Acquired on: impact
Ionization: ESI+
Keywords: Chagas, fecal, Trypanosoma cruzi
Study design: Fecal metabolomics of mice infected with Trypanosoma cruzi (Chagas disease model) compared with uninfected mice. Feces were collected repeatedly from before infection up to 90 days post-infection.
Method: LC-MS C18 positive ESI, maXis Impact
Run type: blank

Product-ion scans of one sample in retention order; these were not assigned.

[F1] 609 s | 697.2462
117.0958   100 | 87.0494   69 | 115.0800   57 | 695.4713   57 | 175.1375   57 | 438.2949   55 | 554.8674   50 | 467.3127   46 | 467.8165   45 | 409.2675   43 | 489.3112   43 | 620.4236   41 | 432.2674   40 | 410.2703   39 | 554.3790   39 | 677.7090   38 | 694.9882   38 | 108.0891   38

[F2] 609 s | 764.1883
764.1961   100 | 762.5115   92 | 117.0949   35 | 175.1384   25 | 505.3396   23 | 447.2932   23 | 313.2067   23 | 496.3328   22 | 438.2919   21 | 525.3536   20 | 99.0850   19 | 737.4986   18 | 679.4637   18 | 583.3948   17 | 467.8159   17 | 554.8794   16 | 467.3080   15 | 351.2281   15

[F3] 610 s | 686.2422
175.1360   100 | 117.0943   95 | 525.3576   83 | 409.2686   70 | 438.2939   66 | 684.4594   63 | 115.0806   62 | 233.1781   56 | 526.3420   53 | 446.2872   52 | 679.4631   52 | 657.4335   52 | 612.4169   51 | 563.3791   50 | 504.3246   50 | 605.4117   50 | 505.3393   49 | 621.4148   49

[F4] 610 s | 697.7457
467.3176   100 | 87.0487   98 | 117.0941   96 | 175.1367   94 | 409.2713   89 | 402.2733   80 | 446.2897   75 | 233.1823   72 | 583.3928   69 | 438.2935   64 | 482.3155   59 | 395.2530   57 | 157.1255   57 | 446.7939   56 | 554.3744   56 | 371.2415   55 | 496.3306   54 | 525.8580   53

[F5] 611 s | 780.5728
438.2890   100 | 467.3122   98 | 409.2720   89 | 496.3333   78 | 447.2947   73 | 117.0953   73 | 737.5019   71 | 525.3511   70 | 175.1371   65 | 380.2493   53 | 505.3374   52 | 389.2533   52 | 496.8337   52 | 679.4638   51 | 525.8536   50 | 438.7917   50 | 777.5394   50 | 554.3750   49

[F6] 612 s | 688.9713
688.9670   100 | 117.0960   24 | 467.3075   18 | 687.4617   17 | 467.8100   16 | 686.4539   15 | 438.2918   15 | 133.0873   14 | 475.3120   14 | 621.4271   13 | 409.2741   12 | 541.3499   12 | 87.0473   12 | 157.1239   11 | 526.3475   11 | 540.3674   10 | 518.3483   10 | 377.2186   10

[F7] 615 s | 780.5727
467.3099   100 | 496.3310   98 | 438.2927   84 | 525.3538   83 | 447.2955   77 | 409.2706   75 | 175.1374   75 | 679.4623   74 | 737.5043   72 | 505.3373   63 | 583.3967   59 | 117.0952   58 | 389.2517   58 | 554.3760   57 | 563.3799   57 | 621.4195   57 | 380.2480   56 | 496.8344   52

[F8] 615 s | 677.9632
677.9603   100 | 674.4557   26 | 675.9516   23 | 675.4526   18 | 555.3727   17 | 467.3085   16 | 409.2625   14 | 612.9227   13 | 117.0933   12 | 505.3404   12 | 438.2888   12 | 554.8740   11 | 577.3816   11 | 621.4203   11 | 562.3760   10 | 388.2532   10 | 503.3225   9 | 612.4140   9

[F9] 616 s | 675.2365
673.4610   100 | 673.7128   65 | 672.7844   40 | 621.4175   35 | 233.1778   34 | 438.2910   33 | 518.3454   33 | 117.0941   30 | 673.1206   30 | 175.1374   26 | 504.3332   26 | 447.3015   25 | 157.1277   24 | 511.3394   23 | 554.3728   23 | 415.9462   23 | 389.2498   22 | 409.2657   22

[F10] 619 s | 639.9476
637.4323   100 | 636.9368   98 | 390.8575   94 | 637.1829   79 | 87.0481   79 | 554.3720   76 | 108.0936   71 | 562.3666   68 | 431.2890   63 | 205.1107   59 | 380.2506   59 | 583.9160   57 | 430.8543   52 | 362.8555   51 | 133.0873   49 | 157.1249   48 | 226.9523   48 | 534.3510   48

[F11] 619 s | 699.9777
699.9730   100 | 698.4532   61 | 117.0928   30 | 525.3545   25 | 467.3137   23 | 175.1366   23 | 554.3732   22 | 226.9581   21 | 467.8143   17 | 409.2753   16 | 496.3308   15 | 447.2924   15 | 438.2949   15 | 233.1787   14 | 612.9145   14 | 497.3313   13 | 679.4623   13 | 533.3476   13

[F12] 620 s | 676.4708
673.7133   100 | 673.4672   91 | 673.9667   84 | 554.3715   82 | 175.1366   79 | 674.2147   67 | 108.0910   65 | 674.4602   60 | 505.3347   57 | 438.7974   53 | 496.3344   53 | 496.8318   51 | 674.7006   49 | 117.0932   48 | 431.2858   46 | 186.1246   46 | 380.2442   44 | 438.2908   44

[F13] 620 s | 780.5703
438.2903   100 | 496.3329   92 | 467.3112   86 | 409.2697   76 | 447.2945   74 | 117.0960   73 | 380.2494   59 | 175.1364   57 | 525.3539   56 | 554.3725   54 | 679.4620   52 | 737.4998   49 | 505.3366   48 | 496.8330   43 | 621.4198   41 | 583.3956   41 | 438.7922   40 | 525.8574   39

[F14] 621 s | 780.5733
467.3109   100 | 525.3525   90 | 496.3312   85 | 438.2901   81 | 409.2688   76 | 117.0948   66 | 505.3357   63 | 679.4615   62 | 554.3719   60 | 583.3954   56 | 447.2947   55 | 737.5031   54 | 621.4195   52 | 175.1368   52 | 467.8145   50 | 389.2522   46 | 525.8539   45 | 380.2480   44

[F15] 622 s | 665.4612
663.2087   100 | 662.7032   97 | 662.9494   71 | 662.4515   61 | 663.4518   52 | 226.9541   46 | 663.7043   31 | 87.0482   28 | 663.9434   27 | 496.3244   21 | 117.0959   19 | 439.2820   15 | 554.8718   15 | 482.3159   15 | 438.7933   14 | 663.1072   14 | 175.1358   13 | 158.9658   13

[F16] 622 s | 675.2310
673.7108   100 | 467.3109   63 | 547.3644   58 | 409.2729   54 | 496.3344   54 | 569.3745   52 | 87.0499   52 | 467.8077   52 | 175.1350   50 | 380.2520   46 | 554.3722   45 | 673.4580   44 | 313.2019   43 | 389.2544   42 | 563.3713   42 | 525.8538   41 | 606.8903   38 | 607.4039   38

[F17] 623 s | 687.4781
438.2897   100 | 117.0948   89 | 505.3296   75 | 99.0836   70 | 431.2844   66 | 175.1354   64 | 482.3136   63 | 496.3348   62 | 409.2759   61 | 554.3708   60 | 87.0470   57 | 563.3810   56 | 226.9573   55 | 115.0799   53 | 679.4582   53 | 512.3297   51 | 483.3105   50 | 409.7711   47

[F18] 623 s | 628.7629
628.7632   100 | 158.9672   12 | 117.0942   11 | 496.3211   10 | 175.1378   10 | 331.2092   9 | 226.9505   8 | 625.4029   8 | 438.2911   7 | 621.4201   7 | 389.2449   6 | 598.4041   6 | 380.8286   6 | 487.3289   6 | 431.2802   6

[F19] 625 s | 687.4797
117.0971   100 | 525.3547   69 | 438.2902   68 | 115.0811   67 | 409.2682   67 | 108.0897   63 | 483.3102   58 | 628.4145   56 | 554.3689   54 | 621.4142   54 | 467.3034   53 | 175.1364   53 | 380.2483   53 | 496.3282   53 | 540.3586   52 | 431.2817   52 | 679.4634   49 | 389.2515   48

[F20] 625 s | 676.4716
673.9657   100 | 583.3969   66 | 554.3733   64 | 548.3560   59 | 621.4247   58 | 447.2972   56 | 525.3535   54 | 505.3371   53 | 403.2494   53 | 673.7137   51 | 467.3093   48 | 429.2898   48 | 432.2721   48 | 233.1825   47 | 380.2483   47 | 674.4634   46 | 117.0960   45 | 381.2446   45

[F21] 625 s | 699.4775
699.4762   100 | 226.9548   21 | 175.1368   15 | 99.0852   13 | 467.3078   12 | 621.4215   12 | 505.3243   12 | 115.0807   10 | 157.1286   10 | 583.4012   10 | 475.3101   9 | 612.4148   9 | 409.2694   9 | 641.4487   9 | 117.0959   9 | 496.3301   9 | 389.2544   9 | 158.9693   8

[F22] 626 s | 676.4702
673.9617   100 | 438.2890   98 | 117.0947   90 | 525.3558   75 | 447.2982   72 | 554.8799   59 | 389.2534   56 | 583.3920   53 | 157.1270   50 | 467.3123   50 | 641.4431   49 | 175.1393   46 | 431.2766   45 | 673.4644   45 | 87.0489   44 | 409.2761   44 | 673.7130   42 | 496.3337   41

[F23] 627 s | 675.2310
409.2721   100 | 117.0962   96 | 380.2478   93 | 525.3561   86 | 467.3117   85 | 460.3020   78 | 175.1372   74 | 374.2314   68 | 373.2403   60 | 583.3835   59 | 554.3755   58 | 496.3294   58 | 673.4833   57 | 548.3513   54 | 402.2655   52 | 526.3559   52 | 431.2934   50 | 446.2896   50

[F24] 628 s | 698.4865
117.0948   100 | 226.9566   91 | 679.4610   69 | 438.2967   54 | 409.2721   53 | 175.1379   50 | 554.3734   47 | 467.3078   46 | 87.0475   43 | 554.8806   42 | 695.4859   42 | 438.7935   40 | 380.2478   39 | 389.2504   37 | 447.2993   37 | 496.8377   36 | 525.3511   35 | 157.1266   34

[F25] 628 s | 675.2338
438.2928   100 | 467.3085   77 | 673.7153   75 | 117.0945   62 | 409.2671   58 | 389.2526   57 | 583.3926   57 | 313.2022   51 | 496.3330   51 | 673.4527   48 | 438.7934   46 | 519.3367   45 | 548.3624   44 | 87.0478   42 | 525.3547   41 | 371.2383   40 | 99.0863   35 | 505.3383   35

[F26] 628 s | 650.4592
647.4333   100 | 467.3115   40 | 648.4406   39 | 496.3298   32 | 438.2944   28 | 497.3383   28 | 648.1132   26 | 648.7778   25 | 409.2694   23 | 525.3549   23 | 496.8388   22 | 389.2514   21 | 563.3768   21 | 554.3831   21 | 447.2998   21 | 380.7549   20 | 380.2502   20 | 438.7923   20

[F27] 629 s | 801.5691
798.5532   100 | 798.8823   75 | 798.2216   68 | 783.5455   55 | 467.3125   48 | 117.0945   44 | 496.3326   38 | 186.1283   38 | 783.8754   37 | 409.2724   34 | 175.1386   33 | 795.5494   32 | 737.5059   31 | 799.2164   31 | 447.2920   28 | 525.3541   28 | 799.5446   27 | 438.2902   26

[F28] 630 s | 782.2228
117.0949   100 | 496.3295   88 | 409.2702   81 | 438.2924   79 | 737.5033   74 | 175.1369   73 | 679.4629   65 | 554.3726   65 | 447.2940   60 | 467.3118   60 | 525.3525   57 | 621.4203   56 | 505.3394   55 | 563.3736   54 | 389.2573   51 | 186.1267   50 | 233.1781   47 | 496.8349   47

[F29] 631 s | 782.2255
467.3130   100 | 117.0958   73 | 438.2913   72 | 737.5047   71 | 505.3367   69 | 447.2923   69 | 496.3324   62 | 175.1371   60 | 409.2678   58 | 679.4619   57 | 467.8140   52 | 380.2498   52 | 621.4204   50 | 525.3557   48 | 186.1260   48 | 554.3742   46 | 389.2538   45 | 409.7685   44

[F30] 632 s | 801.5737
438.2905   100 | 798.5552   84 | 467.3120   81 | 496.3319   79 | 798.2203   76 | 409.2713   72 | 505.3342   68 | 117.0955   60 | 795.5490   59 | 679.4642   58 | 554.3775   58 | 175.1377   56 | 525.3553   55 | 233.1776   52 | 798.8837   51 | 783.8745   51 | 447.2998   49 | 157.1237   46

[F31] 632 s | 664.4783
662.7075   100 | 662.4556   97 | 662.9522   96 | 226.9568   42 | 496.3327   33 | 467.3112   28 | 447.2940   27 | 662.7772   26 | 438.2862   21 | 117.0954   21 | 496.8300   19 | 555.8718   19 | 158.9643   18 | 547.3593   18 | 554.3762   18 | 389.2551   18 | 402.2607   17 | 446.2928   17

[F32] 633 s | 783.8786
783.8783   100 | 438.2924   19 | 467.3120   17 | 409.2724   15 | 496.3332   14 | 554.3790   11 | 525.3540   11 | 117.0945   10 | 447.2950   10 | 175.1364   10 | 737.5047   9 | 679.4622   9 | 380.2511   8 | 467.8130   8 | 157.1078   8 | 505.3307   8 | 563.3771   8 | 583.3986   8

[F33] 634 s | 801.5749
467.3136   100 | 496.3380   89 | 117.0956   77 | 798.5518   72 | 525.3547   65 | 737.5031   63 | 438.2909   57 | 175.1364   56 | 447.2963   55 | 798.8891   55 | 679.4609   50 | 583.3945   50 | 409.2699   49 | 563.3781   49 | 226.9554   46 | 795.5471   45 | 505.3322   44 | 99.0842   43

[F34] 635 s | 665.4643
662.7040   100 | 663.2014   67 | 662.4526   59 | 663.4548   54 | 662.9554   53 | 226.9551   52 | 496.3326   33 | 663.1146   33 | 525.3527   31 | 555.3643   29 | 438.2914   28 | 554.3736   27 | 662.7830   27 | 526.3507   26 | 389.2550   23 | 612.9176   23 | 158.9680   23 | 233.1771   23

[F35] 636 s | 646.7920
644.6905   100 | 644.4383   78 | 117.0953   41 | 467.3127   40 | 644.9351   39 | 175.1364   35 | 554.3777   33 | 438.2952   31 | 447.2895   31 | 496.3301   30 | 525.8534   29 | 186.1281   29 | 583.8992   29 | 389.2520   26 | 409.2659   26 | 505.3344   25 | 108.0905   24 | 622.4263   24

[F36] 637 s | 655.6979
655.6967   100 | 652.2017   44 | 226.9529   21 | 652.4503   20 | 651.9496   15 | 652.7074   14 | 409.2749   10 | 447.2950   10 | 439.2855   10 | 562.3716   9 | 504.3281   8 | 380.2502   7 | 186.1248   7 | 620.9167   7 | 405.2481   7 | 554.3705   7 | 99.0857   6 | 533.3522   6

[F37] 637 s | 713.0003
710.4852   100 | 709.9904   99 | 710.2410   94 | 710.7369   84 | 709.7375   42 | 710.9892   35 | 709.4867   31 | 711.4855   24 | 117.0956   23 | 447.2951   20 | 175.1384   20 | 692.4827   18 | 699.2215   18 | 157.1263   18 | 650.4261   16 | 711.2422   15 | 679.4644   15 | 482.3150   15

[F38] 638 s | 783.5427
783.5436   100 | 438.2870   24 | 467.3112   16 | 679.4613   15 | 496.3301   14 | 186.1281   14 | 117.0961   14 | 175.1365   12 | 737.5024   12 | 409.2665   12 | 525.3492   11 | 496.8328   10 | 233.1764   10 | 525.8536   10 | 447.2984   10 | 621.4166   10 | 505.3386   9 | 563.3749   9

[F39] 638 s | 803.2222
803.2250   100 | 467.3103   19 | 175.1363   13 | 525.3549   13 | 795.5437   12 | 496.3290   11 | 438.2940   11 | 409.2679   10 | 389.2509   10 | 186.1284   9 | 438.7942   9 | 467.8132   9 | 496.8339   9 | 554.3735   9 | 563.3827   8 | 737.5008   8 | 679.4636   8 | 117.0952   8

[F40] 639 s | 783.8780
783.8779   100 | 438.2923   15 | 447.2971   15 | 496.3357   14 | 554.3705   11 | 409.2719   10 | 175.1377   10 | 99.0856   10 | 117.0950   10 | 186.1294   10 | 467.3127   10 | 505.3379   10 | 525.3549   10 | 525.8577   10 | 496.8328   9 | 737.5046   9 | 679.4572   9 | 389.2538   9

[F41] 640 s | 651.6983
651.6981   100 | 648.4449   91 | 648.7792   90 | 648.1102   50 | 649.1140   26 | 554.3725   19 | 438.2909   16 | 525.3500   16 | 409.2709   15 | 583.3955   15 | 389.2535   15 | 467.3110   14 | 447.2956   14 | 380.2497   14 | 525.8582   13 | 117.0947   13 | 621.4146   13 | 496.8354   12

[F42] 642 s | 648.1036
648.1070   100 | 644.9366   31 | 645.1912   19 | 644.6859   18 | 226.9549   16 | 117.0950   13 | 467.3126   13 | 525.8372   12 | 646.4205   12 | 496.3338   11 | 554.3774   10 | 496.8307   10 | 525.3597   9 | 175.1382   9 | 87.0482   9 | 438.2905   9 | 583.8989   8 | 409.2669   8

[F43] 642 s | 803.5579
803.5600   100 | 467.3112   22 | 438.2907   21 | 525.3544   19 | 117.0953   18 | 447.2971   17 | 496.3361   16 | 409.2719   16 | 795.5442   15 | 175.1361   14 | 496.8336   14 | 737.5029   14 | 554.3720   14 | 389.2551   13 | 380.2515   13 | 583.3936   11 | 679.4661   11 | 525.8571   11

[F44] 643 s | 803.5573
803.5602   100 | 496.3348   23 | 438.2906   22 | 409.2676   18 | 525.3528   17 | 467.3127   16 | 447.2946   15 | 795.5482   14 | 525.8585   12 | 117.0956   12 | 175.1374   11 | 467.8176   11 | 554.8774   11 | 496.8352   11 | 554.3754   11 | 505.3372   10 | 737.5034   10 | 583.3940   10

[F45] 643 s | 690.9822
688.7206   100 | 687.9745   98 | 688.2234   97 | 688.4689   87 | 688.9718   78 | 689.4520   44 | 689.2232   33 | 226.9562   19 | 409.2706   16 | 496.3355   16 | 117.0959   16 | 87.0478   13 | 233.1787   12 | 158.9709   11 | 467.3146   11 | 687.9217   11 | 583.3922   10 | 216.9257   10

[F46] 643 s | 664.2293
662.7044   100 | 226.9567   97 | 117.0961   95 | 438.2951   91 | 467.3154   89 | 662.4495   71 | 496.3346   70 | 380.2487   68 | 525.8590   60 | 489.3311   51 | 87.0477   51 | 460.3054   51 | 563.3743   51 | 409.2694   49 | 554.3708   45 | 526.3425   42 | 351.2244   42 | 157.1258   42

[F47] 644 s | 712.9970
709.9890   100 | 710.2389   74 | 710.4852   53 | 709.7406   47 | 710.7386   34 | 709.4848   27 | 117.0966   25 | 710.9868   19 | 711.4868   18 | 496.3385   18 | 692.4690   18 | 505.3383   17 | 563.3713   17 | 233.1786   17 | 679.4614   16 | 447.2897   16 | 175.1364   15 | 157.1242   14

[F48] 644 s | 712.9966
709.9930   100 | 709.7372   98 | 710.4912   97 | 710.7351   75 | 710.2409   74 | 709.4922   46 | 117.0926   45 | 409.2693   44 | 175.1390   40 | 562.3718   39 | 389.2621   36 | 133.0906   31 | 505.3421   29 | 216.9256   27 | 711.4873   26 | 540.3611   25 | 409.7715   24 | 621.4073   24

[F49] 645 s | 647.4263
647.4308   100 | 644.6902   69 | 645.1906   46 | 644.9401   45 | 644.4399   38 | 409.2720   26 | 117.0973   22 | 438.2959   22 | 496.3360   21 | 621.4216   19 | 447.2896   18 | 389.2539   17 | 554.3701   16 | 380.2503   16 | 583.3897   15 | 563.3809   13 | 487.3253   12 | 467.8156   12

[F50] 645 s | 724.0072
226.9549   100 | 721.4852   80 | 721.1414   71 | 721.2463   71 | 117.0962   69 | 389.2569   62 | 87.0478   62 | 591.3973   54 | 417.2689   52 | 526.3466   51 | 467.3133   48 | 703.2177   46 | 447.2905   46 | 554.3726   43 | 233.1780   43 | 186.1307   41 | 157.1276   41 | 720.7930   40

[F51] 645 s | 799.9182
496.3342   100 | 467.3135   96 | 438.2925   89 | 117.0950   72 | 554.3743   65 | 447.2969   62 | 505.3387   60 | 409.2679   57 | 525.3529   53 | 175.1369   50 | 679.4584   50 | 795.5461   49 | 380.2510   48 | 737.5007   47 | 583.3982   45 | 612.4203   44 | 621.4214   43 | 563.3754   41

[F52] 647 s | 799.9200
438.2906   100 | 117.0952   69 | 795.5448   69 | 409.2717   64 | 496.3322   59 | 525.3511   56 | 737.5007   47 | 679.4632   46 | 467.3123   44 | 563.3774   43 | 186.1289   42 | 175.1377   41 | 554.3735   40 | 505.3363   38 | 233.1779   38 | 583.3934   37 | 389.2534   37 | 496.8347   36

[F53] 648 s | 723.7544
703.4782   100 | 117.0951   92 | 720.4746   88 | 87.0484   79 | 703.2257   76 | 226.9550   74 | 216.9262   71 | 720.8015   64 | 496.3345   59 | 554.3765   54 | 467.3098   53 | 186.1298   50 | 720.7521   50 | 99.0855   50 | 175.1362   50 | 621.4161   48 | 409.2690   48 | 438.2852   47

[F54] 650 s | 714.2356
714.2324   100 | 117.0946   22 | 496.3355   15 | 447.2838   15 | 389.2479   14 | 583.3989   14 | 175.1362   14 | 710.4841   14 | 710.7337   14 | 409.2689   13 | 380.2516   12 | 441.2795   12 | 99.0838   11 | 467.3116   11 | 650.4294   11 | 554.3723   10 | 641.4301   10 | 563.3715   10

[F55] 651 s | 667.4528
667.4507   100 | 226.9530   16 | 87.0489   15 | 175.1377   13 | 438.2873   12 | 117.0956   11 | 525.3498   10 | 621.4167   9 | 467.3097   9 | 497.3175   8 | 409.7679   8 | 496.8292   7 | 612.4124   7 | 158.9689   7 | 554.3679   7 | 651.7724   7 | 613.4113   6 | 186.1282   6

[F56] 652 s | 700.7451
698.4492   100 | 226.9545   76 | 698.9550   74 | 699.2252   64 | 496.3317   28 | 175.1365   25 | 446.2845   18 | 99.0846   17 | 87.0485   16 | 467.8058   15 | 438.2910   15 | 570.3774   13 | 460.8134   13 | 409.2647   13 | 351.7231   12 | 467.3176   12 | 657.4294   12 | 606.3935   12

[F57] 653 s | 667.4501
667.4489   100 | 117.0953   16 | 226.9547   13 | 175.1375   13 | 467.3125   13 | 87.0493   10 | 447.2957   10 | 438.2910   9 | 496.3317   9 | 525.3509   9 | 429.2822   8 | 158.9658   8 | 583.3929   8 | 409.2599   7 | 525.8616   6 | 505.3289   6 | 621.4178   6 | 554.3683   6

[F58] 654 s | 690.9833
688.4699   100 | 688.2275   77 | 687.9731   66 | 688.7207   54 | 688.9693   35 | 226.9550   25 | 689.4472   24 | 496.3309   21 | 117.0960   17 | 667.4536   17 | 689.2278   15 | 175.1367   14 | 87.0509   14 | 216.9250   14 | 409.2725   14 | 438.2945   13 | 612.4201   12 | 467.3104   11

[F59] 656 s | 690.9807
688.7250   100 | 688.4708   89 | 688.2214   85 | 687.9728   78 | 688.9742   44 | 689.4481   34 | 226.9553   34 | 216.9259   23 | 117.0964   21 | 438.2934   18 | 447.2973   18 | 115.0792   18 | 583.8993   17 | 175.1392   17 | 548.3645   17 | 380.2524   17 | 687.8109   17 | 667.4359   16

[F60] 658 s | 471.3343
471.3331   100 | 132.9868   5
